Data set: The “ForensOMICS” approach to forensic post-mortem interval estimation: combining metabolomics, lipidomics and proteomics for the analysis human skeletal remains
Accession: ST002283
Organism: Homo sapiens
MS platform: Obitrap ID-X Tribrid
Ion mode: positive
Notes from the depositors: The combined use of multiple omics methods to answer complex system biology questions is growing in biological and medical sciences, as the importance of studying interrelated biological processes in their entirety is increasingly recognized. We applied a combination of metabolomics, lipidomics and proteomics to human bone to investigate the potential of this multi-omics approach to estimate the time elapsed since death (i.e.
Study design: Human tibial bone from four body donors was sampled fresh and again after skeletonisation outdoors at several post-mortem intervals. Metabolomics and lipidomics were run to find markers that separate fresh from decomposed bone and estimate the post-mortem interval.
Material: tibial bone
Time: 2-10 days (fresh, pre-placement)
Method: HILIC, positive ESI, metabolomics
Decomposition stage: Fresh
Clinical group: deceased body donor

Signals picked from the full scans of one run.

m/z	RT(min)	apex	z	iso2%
621.7684	4.77	1.3e5	-	-
775.4827	4.77	1.2e5	-	-
660.9841	4.77	1.2e5	-	-
533.8410	4.77	1.2e5	-	-
183.0758	4.77	1.2e5	-	-
771.0493	4.77	1.2e5	-	-
201.1340	4.77	1.1e5	-	-
478.9740	4.77	1.1e5	-	-
494.3186	4.77	1.1e5	-	-
270.1440	4.77	1.1e5	-	-
555.8537	4.77	1.0e5	-	-
577.8670	4.77	1.0e5	-	-
880.6129	4.77	9.9e4	-	-
637.1130	4.77	8.7e4	-	-
394.3519	4.77	8.6e4	-	-
793.0624	4.77	8.6e4	-	-
611.3867	4.77	8.1e4	-	-
690.9944	4.77	7.8e4	-	-
866.0962	4.77	7.6e4	-	-
523.6686	4.77	7.6e4	-	-
602.9420	4.77	7.5e4	-	-
627.0997	4.77	7.5e4	-	-
514.2260	4.77	7.4e4	-	-
170.0919	4.77	7.2e4	-	-
945.6481	4.77	7.1e4	-	-
356.1641	4.77	7.1e4	-	-
464.4301	4.77	7.0e4	-	-
534.3863	4.77	7.0e4	-	-
330.2126	4.77	6.7e4	-	-
379.1607	4.77	6.6e4	-	-
640.7365	4.77	6.5e4	-	-
287.2320	4.77	6.4e4	-	-
371.1922	4.77	6.4e4	-	-
906.6969	4.77	6.4e4	-	-
789.6101	4.77	6.2e4	-	-
554.3918	4.77	6.0e4	-	-
537.5338	4.77	5.5e4	-	-
468.3069	4.77	5.5e4	-	-
378.1747	4.77	5.3e4	-	-
155.0810	4.77	5.0e4	-	-
309.0949	4.77	5.0e4	-	-
271.1393	4.79	1.4e5	-	-
130.0970	4.80	3.0e5	-	-
194.1282	4.80	2.0e5	-	-
344.1922	4.82	8.4e4	-	-
567.0258	4.83	1.7e5	3	-
129.0846	4.83	1.7e5	-	-
815.0751	4.83	7.7e4	-	-
469.8615	4.83	5.1e4	-	-
289.2363	4.83	4.8e4	-	-
126.8949	4.85	4.7e4	-	-
351.1632	4.88	1.7e5	-	-
311.1703	4.88	1.1e5	-	-
813.5705	4.89	3.1e5	2	-
608.3837	4.89	2.4e5	1	-
687.4305	4.89	2.3e5	-	-
835.5839	4.89	2.2e5	-	-
304.2989	4.89	2.0e5	1	-
577.3651	4.89	1.8e5	-	-
712.5063	4.89	1.8e5	-	-
800.0565	4.89	1.7e5	-	-
624.4541	4.89	1.7e5	2	-
992.7425	4.89	1.6e5	-	-
652.4094	4.89	1.6e5	-	-
797.4954	4.89	1.5e5	-	-
327.2004	4.89	1.5e5	-	-
312.1543	4.89	1.5e5	-	-
920.6852	4.89	1.5e5	1	-
788.6066	4.89	1.5e5	-	-
772.6121	4.89	1.4e5	-	-
753.9710	4.89	1.4e5	-	-
705.0101	4.89	1.4e5	-	-
756.5321	4.89	1.4e5	-	-
731.4565	4.89	1.4e5	2	-
861.6678	4.89	1.4e5	1	-
129.0784	4.89	1.4e5	-	-
552.6847	4.89	1.3e5	-	-
442.2288	4.89	1.3e5	-	-
684.5601	4.89	1.3e5	-	-
696.4357	4.89	1.3e5	-	-
305.1560	4.89	1.2e5	-	-
570.4560	4.89	1.2e5	-	-
508.6587	4.89	1.2e5	-	-
727.0234	4.89	1.2e5	-	-
599.8801	4.89	1.2e5	-	-
111.0548	4.89	1.2e5	-	-
638.9709	4.89	1.1e5	-	-
596.5080	4.89	1.1e5	1	-
744.5814	4.89	1.1e5	-	-
330.1649	4.89	1.1e5	-	-
843.5812	4.89	1.1e5	2	-
558.4157	4.89	1.1e5	-	-
349.1827	4.89	1.0e5	-	-
949.7199	4.89	1.0e5	1	-
568.4765	4.89	1.0e5	-	-
508.4558	4.89	1.0e5	-	-
468.3884	4.89	9.7e4	-	-
866.0954	4.89	8.9e4	-	-
583.4083	4.89	8.9e4	-	-
511.3260	4.89	8.8e4	-	-
467.3001	4.89	8.7e4	-	-
710.4463	4.89	8.6e4	-	-
452.3938	4.89	8.2e4	-	-
887.6067	4.89	8.1e4	-	-
327.3804	4.89	8.1e4	-	-
408.3679	4.89	7.3e4	-	-
345.2304	4.89	7.2e4	-	-
613.0930	4.89	6.9e4	-	-
468.2442	4.89	6.8e4	-	-
644.4071	4.89	6.8e4	-	-
626.0606	4.89	6.8e4	-	-
393.2093	4.89	6.2e4	-	-
965.7146	4.89	6.2e4	-	-
241.1288	4.89	5.9e4	-	-
790.5260	4.89	5.5e4	-	-
859.1012	4.89	5.3e4	-	-
385.3787	4.89	5.2e4	-	-
217.1046	4.89	4.9e4	-	-
245.1599	4.89	4.8e4	-	-
876.6592	4.90	1.1e5	1	-
479.6426	4.90	4.8e4	-	-
173.4594	4.91	1.9e5	-	-
384.2951	4.91	1.3e5	-	-
199.1071	4.91	9.0e4	-	-
250.9993	4.91	7.4e4	-	-
524.7076	4.91	7.0e4	-	-
651.1197	4.91	5.5e4	-	-
200.1024	4.91	5.1e4	-	-
138.0657	4.91	4.9e4	-	-
420.4041	4.91	4.9e4	-	-
279.1694	4.92	1.2e5	-	-
227.9906	4.92	6.4e4	-	-
212.1023	4.93	1.3e5	-	-
245.1852	4.93	6.6e4	-	-
471.7946	4.94	3.0e5	-	-
267.1056	4.94	1.9e5	-	-
171.1235	4.94	1.5e5	-	-
228.0972	4.94	1.4e5	-	-
174.1231	4.94	1.2e5	-	-
512.8208	4.94	1.1e5	-	-
492.8159	4.94	1.0e5	-	-
453.7842	4.94	9.9e4	-	-
469.7988	4.94	7.5e4	-	-
245.1237	4.95	7.4e4	-	-
252.0947	4.96	1.5e5	-	-
184.0632	4.97	1.1e5	-	-
187.1071	4.99	1.0e5	-	-
305.1561	4.99	6.7e4	-	-
879.6100	5.00	1.2e5	-	-
480.4249	5.00	6.3e4	-	-
131.0810	5.00	5.6e4	-	-
625.7272	5.00	4.9e4	-	-
722.5080	5.01	6.0e4	-	-
482.3231	5.01	5.3e4	-	-
118.0858	5.02	1.2e5	-	-
257.1124	5.05	1.6e5	-	-
776.4843	5.05	5.0e4	-	-
270.1440	5.06	1.2e5	-	-
297.1547	5.06	1.0e5	-	-
319.1367	5.06	6.4e4	-	-
307.1371	5.06	6.4e4	-	-
355.2082	5.06	6.2e4	-	-
285.1550	5.06	5.1e4	-	-
492.8155	5.08	9.5e4	-	-
471.7949	5.09	2.9e5	-	-
427.2292	5.09	9.7e4	-	-
114.0657	5.09	8.2e4	-	-
453.7843	5.09	7.1e4	-	-
512.8211	5.09	6.8e4	-	-
449.2113	5.10	8.5e4	-	-
137.0396	5.11	3.1e5	-	-
478.1899	5.11	2.5e5	1	-
514.2260	5.11	2.0e5	1	-
456.2082	5.11	1.5e5	1	-
175.0011	5.11	1.1e5	-	-
528.4048	5.11	1.1e5	-	-
258.9522	5.11	8.9e4	-	-
514.3892	5.11	8.7e4	-	-
563.7357	5.11	8.0e4	-	-
137.0248	5.11	7.9e4	-	-
923.6351	5.11	7.4e4	2	-
475.2177	5.11	7.1e4	-	-
572.9324	5.11	7.1e4	-	-
598.0838	5.11	7.0e4	-	-
160.0243	5.11	6.0e4	-	-
902.6266	5.11	6.0e4	-	-
137.0639	5.11	6.0e4	-	-
422.2005	5.11	5.5e4	-	-
685.5636	5.11	5.5e4	-	-
273.0834	5.11	1.4e5	-	-
665.7949	5.11	5.5e4	-	-
173.4592	5.13	2.0e5	-	-
494.3177	5.13	6.3e4	-	-
281.9673	5.13	5.9e4	-	-
317.0473	5.13	5.8e4	-	-
110.0345	5.13	4.9e4	-	-
181.0091	5.14	1.3e5	-	-
114.0610	5.15	2.0e5	-	-
250.1039	5.15	1.6e5	-	-
272.0858	5.17	1.3e5	-	-
